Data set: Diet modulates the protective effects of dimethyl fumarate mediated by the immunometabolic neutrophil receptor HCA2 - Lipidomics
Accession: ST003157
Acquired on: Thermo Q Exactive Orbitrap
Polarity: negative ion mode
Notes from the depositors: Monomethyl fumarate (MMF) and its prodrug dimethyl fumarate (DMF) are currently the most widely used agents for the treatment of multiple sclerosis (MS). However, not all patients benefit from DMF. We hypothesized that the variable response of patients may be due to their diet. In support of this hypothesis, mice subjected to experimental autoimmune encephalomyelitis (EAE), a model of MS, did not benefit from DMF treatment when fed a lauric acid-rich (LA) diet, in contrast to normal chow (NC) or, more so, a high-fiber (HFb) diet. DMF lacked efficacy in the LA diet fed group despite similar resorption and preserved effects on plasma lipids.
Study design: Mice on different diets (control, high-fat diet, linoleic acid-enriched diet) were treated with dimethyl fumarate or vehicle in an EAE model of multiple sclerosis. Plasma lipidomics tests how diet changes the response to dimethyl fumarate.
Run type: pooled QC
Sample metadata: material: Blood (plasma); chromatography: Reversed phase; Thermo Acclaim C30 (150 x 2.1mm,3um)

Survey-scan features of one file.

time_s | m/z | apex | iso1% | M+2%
867 | 792.616 | 4.4e5 | 48 | 12
867 | 680.623 | 1.3e5 | 45 | -
867 | 702.548 | 1.3e5 | 47 | -
867 | 311.170 | 8.9e4 | - | -
867 | 806.879 | 8.5e4 | - | -
867 | 316.949 | 8.0e4 | - | -
867 | 315.042 | 7.7e4 | - | -
867 | 807.618 | 5.9e4 | - | -
867 | 892.458 | 4.2e4 | - | -
867 | 960.710 | 4.1e4 | - | -
870 | 911.653 | 7.7e5 | 52 | 15
870 | 766.543 | 7.6e5 | 52 | 14
870 | 814.645 | 6.7e5 | 52 | -
870 | 783.641 | 5.0e5 | 43 | 12
870 | 754.579 | 4.8e5 | 49 | -
870 | 768.639 | 4.1e5 | 51 | 12
870 | 836.643 | 3.5e5 | 55 | 43
870 | 914.659 | 3.2e5 | 47 | -
870 | 1115.615 | 2.4e5 | 61 | 21
870 | 1183.602 | 2.0e5 | 65 | -
870 | 1251.588 | 1.5e5 | 57 | -
870 | 882.630 | 1.2e5 | 52 | -
870 | 1319.575 | 1.1e5 | 66 | 26
870 | 822.567 | 1.1e5 | 58 | -
870 | 1120.686 | 1.1e5 | 66 | -
870 | 1387.564 | 7.3e4 | 75 | -
870 | 726.630 | 6.4e4 | - | -
870 | 796.590 | 6.4e4 | - | -
870 | 860.602 | 6.0e4 | - | -
870 | 732.595 | 5.7e4 | 46 | -
870 | 958.542 | 5.7e4 | - | -
870 | 1455.552 | 5.6e4 | - | -
870 | 969.611 | 4.2e4 | 63 | -
870 | 1686.870 | 4.1e4 | - | -
870 | 897.643 | 3.9e4 | - | -
870 | 928.588 | 3.7e4 | - | -
870 | 1523.541 | 3.6e4 | - | -
872 | 984.711 | 6.9e5 | 62 | 21
872 | 979.639 | 4.3e5 | 53 | 15
872 | 1047.627 | 3.0e5 | 61 | 19
872 | 796.551 | 3.0e5 | 44 | -
872 | 1052.698 | 2.3e5 | 61 | -
872 | 864.538 | 1.5e5 | - | -
872 | 1470.908 | 1.4e5 | 78 | -
872 | 932.527 | 1.4e5 | - | -
872 | 862.600 | 1.3e5 | 51 | -
872 | 1188.673 | 1.1e5 | 72 | -
872 | 1000.514 | 9.0e4 | - | -
872 | 1509.928 | 8.0e4 | - | -
872 | 656.514 | 7.3e4 | - | -
872 | 1006.694 | 6.9e4 | - | -
872 | 982.647 | 6.9e4 | - | -
872 | 1324.647 | 6.6e4 | - | -
872 | 1256.659 | 6.3e4 | - | -
872 | 639.523 | 6.1e4 | - | -
872 | 1074.682 | 5.2e4 | - | -
872 | 1037.599 | 5.0e4 | - | -
872 | 629.494 | 4.9e4 | - | -
876 | 940.570 | 5.7e5 | 51 | 16
876 | 814.600 | 5.6e5 | 46 | -
876 | 1008.558 | 4.5e5 | 55 | -
876 | 1076.545 | 3.3e5 | 52 | -
876 | 1016.729 | 2.8e5 | - | -
876 | 1144.533 | 2.3e5 | - | -
876 | 1212.520 | 1.9e5 | - | -
876 | 882.587 | 1.2e5 | - | -
876 | 962.650 | 1.2e5 | 61 | -
876 | 1068.502 | 7.9e4 | - | -
876 | 1136.492 | 6.0e4 | - | -
876 | 898.655 | 5.7e4 | - | -
876 | 1158.564 | 5.4e4 | - | -
876 | 527.449 | 3.5e4 | - | -
879 | 818.630 | 7.2e5 | 56 | 13
879 | 894.662 | 6.0e5 | 60 | -
879 | 886.616 | 9.6e4 | 55 | -
879 | 954.606 | 6.8e4 | - | -
879 | 1030.638 | 6.7e4 | - | -
879 | 1098.625 | 5.3e4 | - | -
882 | 1265.600 | 5.6e5 | 67 | -
882 | 1333.588 | 4.7e5 | 59 | -
882 | 1401.577 | 2.5e5 | 58 | -
885 | 1592.254 | 5.6e5 | 59 | -
885 | 2010.283 | 5.2e5 | 103 | 71
885 | 666.512 | 4.9e5 | 41 | -
885 | 824.663 | 4.8e5 | 53 | -
885 | 983.621 | 3.2e5 | - | -
885 | 942.654 | 3.1e5 | 52 | -
885 | 1075.656 | 3.1e5 | 56 | -
885 | 1051.609 | 2.9e5 | - | -
885 | 704.562 | 2.7e5 | - | -
885 | 2078.273 | 2.2e5 | 156 | 88
885 | 936.631 | 2.1e5 | 62 | -
885 | 985.624 | 1.7e5 | - | -
885 | 872.640 | 1.7e5 | 86 | -
885 | 512.800 | 1.6e5 | - | -
885 | 1889.334 | 1.6e5 | - | -
885 | 1934.270 | 1.5e5 | - | -
885 | 1011.644 | 1.5e5 | - | -
885 | 842.630 | 1.5e5 | - | -
885 | 2001.254 | 1.2e5 | - | -
885 | 1123.609 | 9.5e4 | - | -
888 | 1003.606 | 8.0e5 | 54 | -
888 | 939.679 | 7.8e5 | 68 | 21
888 | 915.635 | 6.9e5 | 52 | 36
888 | 2618.986 | 6.2e5 | 170 | -
888 | 2483.013 | 5.9e5 | - | -
888 | 874.667 | 5.8e5 | 58 | -
888 | 1007.664 | 4.5e5 | 55 | -
888 | 2756.961 | 4.1e5 | 58 | -
888 | 2621.997 | 4.1e5 | - | -
888 | 2686.975 | 4.0e5 | 150 | -
888 | 920.676 | 3.6e5 | 76 | -
888 | 1071.591 | 3.1e5 | 56 | -
888 | 987.633 | 2.9e5 | 44 | -
888 | 901.704 | 2.9e5 | 74 | -
888 | 798.598 | 2.5e5 | - | -
888 | 802.563 | 1.8e5 | 48 | -
888 | 1957.320 | 1.7e5 | - | -
888 | 2678.942 | 1.7e5 | - | -
888 | 2636.958 | 1.7e5 | - | -
888 | 1824.316 | 1.5e5 | - | -
888 | 941.638 | 1.4e5 | - | -
888 | 1932.267 | 1.3e5 | - | -
888 | 1799.299 | 8.8e4 | - | -
891 | 742.540 | 7.5e5 | - | -
891 | 1645.620 | 7.0e5 | - | -
891 | 2295.570 | 7.0e5 | 142 | 100
891 | 1483.407 | 6.3e5 | - | -
891 | 2364.561 | 5.9e5 | - | -
891 | 794.651 | 5.2e5 | - | -
891 | 1610.621 | 4.0e5 | 267 | -
891 | 1272.774 | 4.0e5 | - | -
891 | 1238.777 | 3.9e5 | - | -
891 | 293.176 | 3.5e5 | - | -
891 | 1680.114 | 3.3e5 | - | -
891 | 696.615 | 2.4e5 | - | -
891 | 1017.620 | 2.3e5 | - | -
891 | 1002.604 | 2.3e5 | - | -
891 | 1865.288 | 1.6e5 | - | -
891 | 1156.670 | 1.0e5 | - | -
891 | 362.167 | 9.9e4 | - | -
895 | 664.590 | 7.0e5 | - | -
895 | 618.584 | 6.0e5 | - | -
895 | 1466.911 | 4.2e5 | - | -
895 | 1618.879 | 3.9e5 | 103 | -
895 | 798.566 | 2.5e5 | 53 | -
895 | 1119.595 | 1.9e5 | - | -
895 | 498.784 | 1.7e5 | - | -
895 | 1273.272 | 1.6e5 | - | -
895 | 1055.622 | 1.6e5 | - | -
895 | 1139.579 | 1.6e5 | 86 | -
895 | 1070.590 | 1.2e5 | - | -
895 | 1687.874 | 1.1e5 | - | -
895 | 2002.252 | 8.6e4 | - | -
899 | 800.618 | 3.4e5 | 40 | -
899 | 774.546 | 2.5e5 | - | -
899 | 624.594 | 2.3e5 | - | -
899 | 670.600 | 1.2e5 | - | -
899 | 1146.612 | 9.8e4 | - | -
901 | 1644.339 | 6.4e5 | 103 | 60
901 | 902.611 | 6.2e5 | 39 | -
901 | 928.628 | 5.1e5 | 57 | 25
901 | 1712.325 | 4.8e5 | 115 | 64
901 | 1279.827 | 4.7e5 | 53 | -
901 | 774.602 | 3.8e5 | - | -
901 | 1780.310 | 3.4e5 | 131 | -
901 | 886.656 | 3.1e5 | 59 | -
901 | 1848.297 | 3.0e5 | 113 | 64
901 | 1916.285 | 2.8e5 | 97 | 48
901 | 996.616 | 2.5e5 | - | -
901 | 970.599 | 2.3e5 | - | -
901 | 1648.303 | 1.9e5 | 66 | -
901 | 1052.613 | 1.9e5 | - | -
901 | 1984.274 | 1.7e5 | 93 | 65
901 | 1064.603 | 1.7e5 | - | -
901 | 1038.586 | 1.6e5 | 49 | -
901 | 2052.260 | 1.3e5 | 107 | -
901 | 1920.256 | 1.3e5 | - | -
901 | 1715.294 | 1.1e5 | 115 | -
901 | 1106.572 | 9.2e4 | - | -
901 | 1187.580 | 8.7e4 | - | -
901 | 1174.560 | 8.7e4 | - | -
901 | 1255.569 | 6.6e4 | - | -
901 | 1324.562 | 6.0e4 | - | -
905 | 1171.599 | 7.0e5 | 52 | 23
905 | 1618.322 | 5.7e5 | 79 | 56
905 | 1686.308 | 4.8e5 | 100 | 50
905 | 1754.295 | 3.8e5 | 97 | -
905 | 821.633 | 3.3e5 | 63 | 41
905 | 769.625 | 2.9e5 | - | -
905 | 863.687 | 2.9e5 | 51 | -
905 | 889.621 | 2.8e5 | 49 | -
905 | 822.565 | 2.8e5 | - | -
905 | 1822.282 | 2.5e5 | 127 | 69
905 | 681.619 | 2.4e5 | - | -
905 | 957.607 | 2.2e5 | 55 | 42
905 | 1890.267 | 2.2e5 | 96 | -
905 | 1025.593 | 2.1e5 | 47 | 49
905 | 913.668 | 2.1e5 | 72 | -
905 | 984.626 | 2.0e5 | - | -
905 | 1049.641 | 1.9e5 | 61 | -
905 | 680.620 | 1.8e5 | - | -
905 | 1117.628 | 1.7e5 | 61 | -
905 | 981.655 | 1.6e5 | 70 | -
905 | 1093.580 | 1.5e5 | - | -
905 | 1120.599 | 1.4e5 | 74 | -
905 | 1253.601 | 1.1e5 | 78 | -
905 | 1256.572 | 9.1e4 | - | -
905 | 1097.593 | 8.7e4 | - | -
905 | 726.627 | 6.8e4 | - | -
907 | 876.682 | 5.6e5 | 49 | -
907 | 916.568 | 5.2e5 | 58 | 19
907 | 984.556 | 4.2e5 | 65 | -
907 | 1239.585 | 4.1e5 | 65 | -
907 | 1307.573 | 2.9e5 | 49 | -
907 | 1052.543 | 2.6e5 | 55 | -
907 | 1958.258 | 1.8e5 | 83 | -
907 | 977.591 | 1.6e5 | - | -
907 | 1443.547 | 1.5e5 | 67 | -
907 | 1161.571 | 1.3e5 | 48 | -
907 | 1185.615 | 1.3e5 | 59 | -
907 | 1188.517 | 1.2e5 | - | -
907 | 2026.245 | 1.0e5 | 150 | -
907 | 1113.565 | 9.4e4 | - | -
907 | 2095.236 | 8.5e4 | - | -
907 | 1045.577 | 8.3e4 | - | -
907 | 1365.531 | 6.4e4 | - | -
907 | 1181.553 | 5.6e4 | - | -
907 | 827.568 | 4.7e4 | - | -
910 | 1102.852 | 7.9e5 | 72 | 26
910 | 883.693 | 3.2e5 | 55 | 16
910 | 912.633 | 2.9e5 | - | -
910 | 1641.336 | 2.9e5 | 112 | 81
910 | 1777.309 | 2.4e5 | 110 | -
910 | 1709.320 | 2.3e5 | 125 | -
910 | 1846.297 | 2.3e5 | 66 | -
910 | 1375.560 | 1.9e5 | 77 | -
910 | 976.585 | 1.3e5 | - | -
910 | 896.681 | 1.2e5 | - | -
910 | 1188.587 | 1.1e5 | - | -
910 | 784.622 | 1.0e5 | 58 | -
910 | 1981.271 | 1.0e5 | 112 | -
910 | 1297.544 | 9.9e4 | - | -
910 | 808.502 | 8.9e4 | - | -
910 | 1904.270 | 8.5e4 | - | -
910 | 1256.503 | 7.7e4 | - | -
910 | 1079.641 | 6.9e4 | - | -
914 | 868.690 | 4.6e5 | 58 | -
914 | 936.675 | 4.5e5 | 59 | -
914 | 680.577 | 3.7e5 | 43 | 30
914 | 936.613 | 3.7e5 | 64 | 80
914 | 707.596 | 2.8e5 | 45 | -
914 | 972.571 | 2.2e5 | 53 | 56
914 | 1058.637 | 2.2e5 | - | -
914 | 1132.590 | 1.6e5 | 47 | -
914 | 980.622 | 1.5e5 | - | -
914 | 997.618 | 1.5e5 | - | -
914 | 1004.663 | 1.5e5 | 55 | -
914 | 654.606 | 1.1e5 | - | -
914 | 734.500 | 1.1e5 | - | -
914 | 1127.629 | 1.1e5 | - | -
914 | 1229.556 | 1.0e5 | 65 | -
914 | 1200.578 | 9.5e4 | 61 | -
914 | 1048.608 | 9.2e4 | - | -
914 | 1194.613 | 9.0e4 | - | -
914 | 1389.578 | 8.4e4 | - | -
914 | 1116.595 | 7.1e4 | - | -
917 | 1239.833 | 3.2e5 | - | -
917 | 772.588 | 2.4e5 | 44 | -
917 | 1065.607 | 9.6e4 | - | -
917 | 1241.839 | 8.3e4 | - | -
917 | 953.593 | 7.4e4 | 73 | -
917 | 1511.535 | 6.9e4 | - | -
918 | 776.563 | 1.7e5 | - | -
918 | 743.610 | 5.2e4 | - | -
918 | 1269.573 | 3.8e4 | - | -
920 | 995.734 | 8.9e4 | 42 | -
920 | 824.664 | 6.9e4 | 54 | -
921 | 1496.924 | 2.9e5 | 87 | 45
921 | 832.612 | 1.9e5 | - | -
921 | 794.610 | 8.1e4 | 58 | -
921 | 921.682 | 4.3e4 | - | -
921 | 802.487 | 3.6e4 | - | -
924 | 804.595 | 7.7e5 | 50 | -
924 | 824.582 | 7.1e5 | 42 | -
924 | 964.634 | 5.7e5 | 54 | 16
924 | 618.585 | 3.2e5 | 44 | -
924 | 892.569 | 3.1e5 | 50 | -
924 | 960.557 | 2.8e5 | 48 | -
924 | 1076.838 | 2.7e5 | 81 | -
924 | 873.691 | 2.4e5 | - | -
924 | 1484.922 | 2.1e5 | - | -
924 | 910.599 | 2.0e5 | - | -
924 | 1032.623 | 2.0e5 | 47 | -
924 | 944.559 | 1.9e5 | 44 | 90
924 | 1028.547 | 1.8e5 | 63 | -
924 | 872.584 | 1.5e5 | - | -
924 | 912.597 | 1.3e5 | - | -
924 | 1096.532 | 1.2e5 | 68 | -
924 | 1486.927 | 1.2e5 | - | -
924 | 1164.521 | 1.1e5 | - | -
924 | 1100.610 | 9.9e4 | - | -
924 | 1008.560 | 6.9e4 | - | -
927 | 910.658 | 5.0e5 | 61 | -
927 | 750.547 | 3.9e5 | 43 | -
927 | 664.591 | 3.2e5 | 54 | -
927 | 968.715 | 2.8e5 | 67 | 22
927 | 842.675 | 2.5e5 | 52 | -
927 | 978.647 | 1.2e5 | 54 | -
927 | 828.742 | 1.0e5 | - | -
927 | 654.562 | 9.4e4 | - | -
927 | 882.581 | 9.3e4 | 59 | -
927 | 950.568 | 9.1e4 | 47 | -
927 | 620.600 | 9.0e4 | - | -
927 | 1036.703 | 8.1e4 | - | -
927 | 880.691 | 7.1e4 | - | -
927 | 782.598 | 7.0e4 | - | -
927 | 877.676 | 6.2e4 | - | -
927 | 1046.635 | 5.6e4 | 56 | -
927 | 1114.623 | 5.2e4 | - | -
927 | 483.798 | 3.7e4 | - | -
927 | 898.583 | 3.6e4 | - | -
930 | 798.659 | 5.9e5 | 54 | 25
930 | 814.680 | 5.9e5 | 59 | 14
930 | 866.630 | 2.3e5 | 64 | -
930 | 891.634 | 6.9e4 | - | -
930 | 1071.596 | 6.2e4 | 52 | -
930 | 1207.572 | 5.6e4 | - | -
930 | 1002.607 | 5.1e4 | - | -
930 | 857.765 | 4.9e4 | - | -
930 | 1123.611 | 4.8e4 | - | -
930 | 1738.342 | 4.2e4 | - | -
930 | 1808.338 | 4.2e4 | - | -
930 | 1671.360 | 4.0e4 | - | -
930 | 1055.624 | 4.0e4 | - | -
932 | 1061.642 | 7.3e5 | 57 | 32
932 | 1129.629 | 5.2e5 | - | -
932 | 1198.620 | 2.5e5 | 65 | -
932 | 1131.640 | 2.1e5 | 46 | -
932 | 894.663 | 1.9e5 | 62 | -
932 | 1266.606 | 1.7e5 | - | -
932 | 1401.578 | 1.5e5 | 71 | 52
932 | 814.601 | 1.4e5 | 51 | -
932 | 1334.594 | 1.2e5 | - | -
932 | 1469.567 | 1.2e5 | 59 | 51
932 | 1537.556 | 8.5e4 | 67 | -
932 | 1347.607 | 7.7e4 | - | -
932 | 1139.584 | 6.8e4 | 46 | -
932 | 1323.562 | 6.6e4 | - | -
932 | 1003.610 | 6.6e4 | 78 | -
932 | 1162.743 | 6.3e4 | - | -
932 | 1391.550 | 5.1e4 | - | -
932 | 1280.622 | 5.0e4 | 66 | -
932 | 1147.621 | 4.1e4 | - | -
932 | 1484.584 | 4.0e4 | - | -
932 | 1275.557 | 4.0e4 | 70 | -
932 | 1282.587 | 3.9e4 | - | -
932 | 1806.330 | 3.9e4 | - | -
932 | 1943.302 | 3.8e4 | - | -
932 | 987.637 | 3.8e4 | - | -
932 | 1874.319 | 3.8e4 | 127 | -
934 | 498.786 | 1.6e5 | - | -
934 | 512.801 | 1.4e5 | - | -
934 | 352.854 | 9.0e4 | - | -
934 | 666.607 | 6.0e4 | - | -
934 | 394.891 | 5.4e4 | - | -
934 | 366.870 | 4.9e4 | - | -
934 | 1551.570 | 4.2e4 | - | -
934 | 496.790 | 3.9e4 | - | -
934 | 714.459 | 3.7e4 | - | -
934 | 1459.539 | 3.7e4 | 73 | -
936 | 944.676 | 5.1e4 | 64 | -
936 | 908.680 | 3.8e4 | - | -
937 | 1267.614 | 1.1e5 | - | -
937 | 1161.739 | 9.2e4 | - | -
937 | 1605.541 | 4.9e4 | 87 | -
937 | 1187.755 | 4.7e4 | 86 | -
937 | 1077.668 | 4.0e4 | - | -
937 | 1214.601 | 3.5e4 | - | -
937 | 1404.597 | 3.5e4 | - | -
939 | 792.595 | 1.1e5 | 41 | -
939 | 527.415 | 9.1e4 | 46 | -
939 | 1335.602 | 8.7e4 | - | -
939 | 1451.865 | 5.9e4 | - | -
939 | 1415.596 | 5.8e4 | 76 | -
939 | 1632.898 | 5.4e4 | 96 | -
939 | 1348.610 | 4.3e4 | 67 | -
939 | 957.744 | 4.0e4 | - | -
939 | 668.622 | 3.6e4 | - | -
939 | 1325.566 | 3.5e4 | - | -
940 | 1564.911 | 1.6e5 | 85 | 39
940 | 640.591 | 1.0e5 | 55 | -
940 | 1383.876 | 9.2e4 | 90 | 50
940 | 1483.587 | 5.7e4 | - | -
940 | 943.590 | 4.5e4 | - | -
940 | 630.563 | 3.6e4 | - | -
941 | 700.605 | 7.0e5 | - | -
941 | 806.611 | 6.5e5 | 53 | -
941 | 727.624 | 3.5e5 | 46 | -
941 | 864.616 | 1.6e5 | 57 | -
